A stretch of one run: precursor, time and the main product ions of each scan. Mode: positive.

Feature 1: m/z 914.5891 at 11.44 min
326.171 8
375.242 7
378.197 9
400.192 10
418.187 10
419.183 8
738.483 7
854.587 16
856.582 7
914.598 100

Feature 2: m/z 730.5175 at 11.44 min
207.104 32
233.082 30
261.076 45
279.087 100
297.098 36
561.343 67
562.344 38
621.362 37
673.464 66
730.522 79

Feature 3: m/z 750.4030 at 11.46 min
693.348 3
709.381 100
710.383 35
711.380 46
712.383 16
713.384 3
748.532 3

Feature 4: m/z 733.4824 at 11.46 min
207.104 7
235.096 6
279.088 18
297.100 6
561.337 9
621.359 7
673.463 18
730.522 10
731.524 6
733.486 100

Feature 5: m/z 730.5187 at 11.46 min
207.102 30
251.091 26
261.077 37
279.087 100
297.097 38
561.338 60
621.355 27
673.465 57
674.471 25
730.523 91

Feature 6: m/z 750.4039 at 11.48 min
693.349 3
709.383 100
710.385 40
711.381 45
712.383 16
713.386 3

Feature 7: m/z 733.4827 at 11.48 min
233.081 7
279.086 21
297.097 9
561.337 13
621.363 5
673.461 10
674.468 6
730.522 9
731.523 5
733.486 100

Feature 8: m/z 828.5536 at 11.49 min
288.164 22
328.147 9
334.165 16
374.160 21
553.381 12
658.423 11
768.544 13
771.553 11
825.607 10
828.564 100

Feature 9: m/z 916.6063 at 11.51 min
342.173 8
344.190 8
360.182 11
378.192 9
418.188 16
854.584 10
855.601 9
856.585 8
914.595 43
916.608 100

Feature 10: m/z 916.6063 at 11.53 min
314.178 24
321.132 14
360.181 19
378.195 17
418.184 14
856.589 15
857.587 17
913.634 19
914.594 42
916.611 100

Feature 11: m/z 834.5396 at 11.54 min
231.105 16
260.160 14
277.107 25
295.118 29
352.175 16
770.551 15
830.579 51
831.579 100
832.576 39
834.543 46

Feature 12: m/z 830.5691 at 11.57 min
277.106 13
288.158 12
295.118 33
306.168 12
334.166 26
352.176 14
770.555 14
771.555 12
828.558 63
830.575 100

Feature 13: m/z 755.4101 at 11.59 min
655.310 2
694.351 2
695.347 4
696.350 2
709.379 3
710.381 31
711.379 100
712.381 50
713.385 14
752.401 2

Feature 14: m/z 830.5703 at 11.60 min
288.161 9
295.119 9
306.174 10
334.167 14
658.425 12
710.524 10
770.551 20
771.550 16
828.560 22
830.575 100

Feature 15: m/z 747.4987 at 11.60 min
693.347 3
709.382 100
710.384 34
711.380 24
747.501 3

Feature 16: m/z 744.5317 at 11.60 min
205.087 4
251.091 15
575.354 3
630.395 6
632.413 4
687.484 3
693.345 5
709.379 100
742.521 18
744.537 19

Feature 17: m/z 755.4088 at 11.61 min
655.319 2
695.349 5
696.350 3
710.383 31
711.381 100
712.383 52
713.386 12
714.386 3

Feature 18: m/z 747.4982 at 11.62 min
251.092 8
575.356 2
687.482 2
693.351 6
709.383 100
710.385 41
711.382 30
712.380 2
747.501 10

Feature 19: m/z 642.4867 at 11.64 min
167.071 72
181.053 97
193.054 86
195.066 88
213.078 79
235.054 71
253.063 82
423.201 100
535.328 97
640.426 85

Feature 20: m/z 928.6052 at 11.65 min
344.182 20
372.186 21
390.191 15
391.193 13
808.573 11
868.595 31
869.602 15
924.614 10
925.685 14
928.616 100

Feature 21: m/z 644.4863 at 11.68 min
211.064 100
213.073 28
363.170 14
391.283 17
423.199 45
475.312 24
535.327 37
536.326 35
642.367 14
644.488 20

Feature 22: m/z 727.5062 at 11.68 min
222.162 63
233.084 42
250.143 71
251.094 100
269.101 90
270.109 58
685.434 59
686.419 42
725.515 52
727.511 86

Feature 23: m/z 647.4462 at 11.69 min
211.061 7
213.074 4
267.153 6
363.176 11
423.204 5
475.306 6
535.319 11
536.331 5
587.426 5
647.448 100

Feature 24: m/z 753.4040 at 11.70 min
693.351 7
694.349 4
695.349 5
709.379 100
710.383 64
711.380 92
712.380 44
713.388 12
749.515 8
750.516 4

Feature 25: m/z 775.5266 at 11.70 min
184.074 17
227.140 8
295.849 8
514.407 7
551.284 14
663.403 31
664.412 18
773.550 11
773.601 14
775.532 100

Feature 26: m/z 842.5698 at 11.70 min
318.170 19
328.154 13
346.166 24
347.168 10
660.585 9
671.430 8
730.451 7
782.550 11
783.560 9
842.576 100

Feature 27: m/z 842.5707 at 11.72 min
282.151 6
300.160 13
318.167 13
328.151 6
346.166 29
364.178 14
671.435 8
782.552 11
783.562 8
842.575 100

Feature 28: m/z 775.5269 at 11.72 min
184.073 13
431.297 7
551.278 7
603.477 6
645.386 6
663.404 19
664.414 12
773.534 8
773.563 9
775.536 100

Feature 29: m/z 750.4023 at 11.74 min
251.092 70
252.095 11
269.105 9
693.353 8
709.381 100
710.383 71
711.381 79
712.381 27
747.504 65
748.509 33

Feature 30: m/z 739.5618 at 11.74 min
288.122 38
308.153 65
400.251 35
460.265 34
572.399 34
575.434 42
632.410 34
684.521 66
737.498 37
739.562 100

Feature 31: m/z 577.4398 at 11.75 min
295.191 14
535.243 7
535.392 7
536.245 7
574.436 8
574.579 6
575.379 10
575.430 16
575.491 8
577.444 100

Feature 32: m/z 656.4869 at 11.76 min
151.075 42
179.070 51
207.065 42
225.079 97
432.232 37
467.340 43
544.363 38
546.371 66
549.340 96
656.487 100

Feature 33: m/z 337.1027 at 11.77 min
249.733 8
293.171 5
335.173 10
335.234 9
335.331 6
337.105 100

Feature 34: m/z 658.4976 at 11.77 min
179.071 23
207.065 17
225.077 100
377.192 22
437.211 35
489.318 21
549.338 74
550.345 17
656.483 35
658.498 46

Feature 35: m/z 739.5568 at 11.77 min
177.086 25
308.148 25
391.281 39
550.407 27
553.368 41
564.452 25
575.422 63
632.415 26
684.528 29
739.558 100

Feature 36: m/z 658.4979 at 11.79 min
179.071 22
207.064 33
225.075 100
377.191 21
437.214 17
489.316 41
549.336 40
601.441 29
656.483 21
658.498 47

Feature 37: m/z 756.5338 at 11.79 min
274.144 10
302.137 10
320.147 28
341.018 9
472.270 10
584.389 10
696.517 12
711.375 9
712.383 12
756.534 100

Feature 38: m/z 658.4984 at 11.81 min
161.059 15
179.069 31
207.066 31
225.076 100
377.193 25
489.316 51
490.319 14
549.337 27
601.441 44
658.498 54

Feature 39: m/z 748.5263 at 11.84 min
251.088 20
320.146 21
554.404 15
666.531 22
688.507 24
689.516 14
709.383 100
710.382 37
711.383 34
748.528 78

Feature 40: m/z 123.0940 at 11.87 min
103.955 14
106.066 59
107.072 100
123.092 56

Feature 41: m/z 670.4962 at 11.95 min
334.126 9
353.282 6
384.397 6
428.234 7
446.250 27
447.262 10
558.379 23
559.383 21
560.392 6
670.499 100

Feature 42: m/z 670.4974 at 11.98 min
316.117 3
334.126 4
428.240 5
446.251 20
447.254 6
448.259 2
558.376 44
559.378 21
560.380 2
670.503 100

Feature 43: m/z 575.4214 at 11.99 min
180.103 7
303.157 7
463.298 20
555.390 5
573.370 11
575.427 100

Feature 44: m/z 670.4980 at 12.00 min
334.126 4
335.131 1
428.240 2
429.240 1
446.250 19
447.251 3
558.375 21
559.378 9
560.381 2
670.501 100

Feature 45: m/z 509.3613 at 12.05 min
142.936 8
336.796 9
381.315 5
472.816 5
507.324 13
507.410 4
509.364 100

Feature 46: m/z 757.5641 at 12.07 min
285.007 12
355.071 9
371.110 10
403.262 9
515.380 21
645.452 12
646.442 11
713.384 10
755.557 12
757.570 100

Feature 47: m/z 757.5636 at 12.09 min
299.066 10
301.059 11
431.251 13
432.243 14
447.109 12
515.385 20
516.376 13
645.451 16
646.440 13
757.567 100

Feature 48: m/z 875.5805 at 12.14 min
259.097 21
305.099 31
323.110 31
324.116 16
760.496 13
815.559 20
816.557 14
872.618 77
873.621 63
875.579 100

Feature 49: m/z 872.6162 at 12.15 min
259.094 12
305.099 48
323.109 26
362.166 14
760.484 14
812.611 15
815.557 22
816.562 14
870.604 31
872.619 100

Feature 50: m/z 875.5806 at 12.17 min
259.098 19
305.100 36
323.113 47
362.160 18
703.432 21
812.594 16
815.559 22
872.619 55
873.620 37
875.582 100

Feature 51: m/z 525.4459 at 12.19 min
142.938 11
254.279 8
265.973 8
523.271 9
523.320 5
523.406 6
523.438 12
523.593 10
525.445 100

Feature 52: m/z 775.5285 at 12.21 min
184.073 20
195.118 13
247.062 13
249.076 14
265.074 18
267.085 22
614.576 25
663.407 24
717.531 13
775.533 100

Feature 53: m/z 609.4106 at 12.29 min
142.937 8
355.066 4
609.418 100

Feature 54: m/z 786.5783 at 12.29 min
235.091 19
279.086 37
562.324 20
611.416 19
674.470 19
675.473 23
677.428 42
783.074 21
784.570 31
786.584 100

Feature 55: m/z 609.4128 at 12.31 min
142.941 2
161.099 1
201.019 1
239.089 2
282.052 1
369.210 4
371.214 1
441.227 6
442.231 1
609.418 100

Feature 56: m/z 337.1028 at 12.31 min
334.335 12
335.196 5
335.296 11
337.107 100

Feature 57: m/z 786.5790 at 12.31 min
279.086 49
547.290 20
565.305 18
617.407 24
674.465 31
677.426 46
678.427 34
729.531 32
784.578 21
786.589 100

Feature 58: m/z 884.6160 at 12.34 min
122.106 10
170.099 8
302.175 12
374.161 10
459.991 12
772.499 9
798.612 8
881.648 8
882.672 10
884.623 100

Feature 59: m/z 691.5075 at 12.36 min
465.252 9
467.263 11
533.385 7
577.375 22
579.391 31
580.394 8
581.386 8
605.452 7
689.495 67
691.514 100

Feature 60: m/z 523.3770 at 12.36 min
142.940 9
395.220 6
521.377 6
523.380 100

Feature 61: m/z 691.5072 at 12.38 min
355.145 6
465.246 5
467.264 9
578.368 6
579.388 29
580.389 11
688.603 5
689.369 5
689.498 24
691.515 100

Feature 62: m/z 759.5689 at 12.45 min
184.080 5
334.124 5
346.208 8
432.245 10
501.307 5
645.441 6
646.450 10
757.566 39
759.573 100

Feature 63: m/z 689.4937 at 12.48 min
447.229 6
465.251 16
577.377 35
578.376 15
579.390 9
580.393 6
633.434 7
686.452 8
687.526 10
689.501 100

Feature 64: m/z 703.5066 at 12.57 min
461.254 2
462.248 2
479.264 7
480.266 3
539.321 2
591.386 30
592.393 10
593.393 4
647.440 3
703.513 100

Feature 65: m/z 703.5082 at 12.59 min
367.140 3
461.254 2
479.264 9
480.269 3
517.316 1
591.391 31
592.393 10
593.401 3
648.449 1
703.516 100

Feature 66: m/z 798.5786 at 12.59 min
439.274 6
574.343 5
686.458 21
687.472 10
688.476 5
761.599 5
762.599 9
795.606 7
796.606 4
798.590 100

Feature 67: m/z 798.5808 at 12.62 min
122.096 9
184.068 5
504.334 4
574.345 5
686.463 31
687.463 14
688.456 5
761.602 5
796.617 5
798.586 100

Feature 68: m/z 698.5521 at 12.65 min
181.048 32
191.069 13
207.066 13
235.058 16
253.068 21
327.147 26
328.156 12
439.269 17
479.261 57
591.388 100

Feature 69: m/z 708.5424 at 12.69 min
286.142 16
287.153 21
434.281 24
435.292 16
593.393 29
594.389 24
704.513 58
705.531 69
706.518 25
708.542 100

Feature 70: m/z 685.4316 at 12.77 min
685.366 2
685.436 100

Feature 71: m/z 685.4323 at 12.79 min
552.340 1
685.438 100

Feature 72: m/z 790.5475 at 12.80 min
122.096 14
123.093 12
124.087 27
128.108 100
130.160 40
495.263 12
552.327 9
663.454 15
664.462 12
665.466 21

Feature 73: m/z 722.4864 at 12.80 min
439.206 11
495.267 46
496.270 11
551.331 21
552.332 9
607.390 8
663.456 48
664.457 23
685.436 100
686.439 27

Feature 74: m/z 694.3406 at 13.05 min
637.281 10
638.297 7
639.272 9
653.314 100
654.320 58
655.313 56
656.322 10
657.312 12
657.334 6
657.346 10

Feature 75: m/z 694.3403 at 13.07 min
115.086 5
599.261 4
637.290 13
638.294 7
639.295 5
653.322 100
654.325 44
655.320 67
656.321 22
657.322 10

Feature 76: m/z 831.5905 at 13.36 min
403.739 7
562.863 7
608.342 7
719.469 15
720.470 10
721.478 8
824.743 7
827.636 18
828.645 12
831.600 100

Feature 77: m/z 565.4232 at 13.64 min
281.295 10
282.277 28
283.284 6
310.311 27
311.319 10
327.334 10
327.363 4
563.352 8
563.402 7
565.426 100

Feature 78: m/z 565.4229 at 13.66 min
281.292 4
282.282 5
283.285 5
309.319 3
310.314 9
311.314 11
562.393 5
563.301 5
565.426 100

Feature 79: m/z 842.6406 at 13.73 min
207.101 39
279.082 100
297.093 46
409.214 42
673.461 41
733.476 58
734.476 50
785.573 70
840.625 42
842.642 48

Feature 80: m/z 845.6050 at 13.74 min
205.075 7
279.086 17
280.093 8
673.457 13
733.479 14
734.479 7
785.578 19
842.628 11
843.650 8
845.604 100

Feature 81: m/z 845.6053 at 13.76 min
235.096 10
279.087 19
297.095 9
673.458 15
674.466 11
733.481 14
785.589 14
786.598 8
842.642 11
845.609 100

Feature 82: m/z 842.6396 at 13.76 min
235.096 48
279.086 89
297.099 100
673.455 33
730.516 38
733.496 67
734.492 36
785.585 60
786.584 36
842.649 83

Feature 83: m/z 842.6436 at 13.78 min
207.101 37
279.093 56
297.095 78
673.461 43
730.531 30
733.481 44
785.584 87
786.591 35
840.636 44
842.648 100

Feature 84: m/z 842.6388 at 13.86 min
207.100 34
215.076 36
233.079 30
279.088 100
561.334 30
673.461 42
733.479 34
785.594 36
840.631 36
842.647 28

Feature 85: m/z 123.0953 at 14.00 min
105.952 11
106.066 37
107.075 100
123.096 28

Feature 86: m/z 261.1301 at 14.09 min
191.152 6
259.125 11
261.130 100

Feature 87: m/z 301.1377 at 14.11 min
91.052 82
212.237 100
236.000 27
299.145 21
299.222 23

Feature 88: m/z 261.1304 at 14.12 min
151.110 8
241.176 8
243.169 8
245.120 10
248.130 10
259.113 8
261.129 100

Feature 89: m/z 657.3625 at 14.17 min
164.918 6
420.024 8
623.381 8
655.258 5
655.347 19
657.366 100

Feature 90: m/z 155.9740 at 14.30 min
98.975 18
111.983 13
113.963 33
114.943 15
115.962 11
116.976 12
131.962 12
132.958 100
142.954 28
155.974 23

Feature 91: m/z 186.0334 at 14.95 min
98.976 8
101.018 23
102.998 23
104.003 8
117.980 10
121.006 9
145.007 89
146.954 8
163.018 100
181.028 42

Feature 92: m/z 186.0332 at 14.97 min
100.930 9
101.017 17
102.996 30
121.008 28
139.018 23
145.007 58
146.015 9
163.018 100
164.018 7
181.027 14

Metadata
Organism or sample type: Tunicata
Mass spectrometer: Bruker Maxis qTOF
Preparation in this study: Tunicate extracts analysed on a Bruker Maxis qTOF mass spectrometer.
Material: tunicate extract
Setting: South Africa marine collection
Method: Bruker Maxis qTOF
Study: South African Tunicate Collection
Tags: Tunicates
